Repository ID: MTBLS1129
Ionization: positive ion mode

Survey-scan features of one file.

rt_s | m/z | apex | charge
637 | 860.505 | 5.3e3 | -
637 | 466.216 | 4.6e3 | 2
637 | 417.847 | 4.1e3 | -
637 | 327.200 | 4.0e3 | -
637 | 472.232 | 3.8e3 | -
637 | 300.893 | 3.8e3 | -
637 | 202.895 | 3.3e3 | -
637 | 269.919 | 3.2e3 | -
637 | 345.823 | 2.9e3 | -
638 | 167.985 | 7.2e3 | -
638 | 421.776 | 6.7e3 | -
638 | 480.722 | 5.4e3 | -
638 | 981.446 | 4.3e3 | -
638 | 480.226 | 4.0e3 | -
638 | 270.888 | 3.3e3 | -
638 | 213.115 | 2.3e3 | -
638 | 281.858 | 2.3e3 | -
638 | 303.884 | 9.7e3 | -
638 | 953.428 | 9.5e3 | -
638 | 943.404 | 7.8e3 | -
638 | 231.898 | 7.7e3 | -
638 | 135.992 | 7.3e3 | -
638 | 225.911 | 7.1e3 | -
638 | 108.962 | 6.7e3 | -
638 | 955.425 | 4.9e3 | -
638 | 148.087 | 4.8e3 | -
638 | 979.449 | 4.6e3 | -
638 | 263.888 | 4.6e3 | -
638 | 213.891 | 4.4e3 | -
638 | 376.822 | 4.0e3 | -
638 | 245.914 | 3.1e3 | -
638 | 467.716 | 2.9e3 | -
638 | 388.253 | 2.6e3 | -
638 | 298.867 | 2.5e3 | -
638 | 453.205 | 1.8e3 | -
638 | 279.859 | 9.2e3 | -
638 | 155.975 | 8.1e3 | -
638 | 254.915 | 6.7e3 | -
638 | 186.955 | 6.2e3 | -
638 | 173.957 | 5.3e3 | -
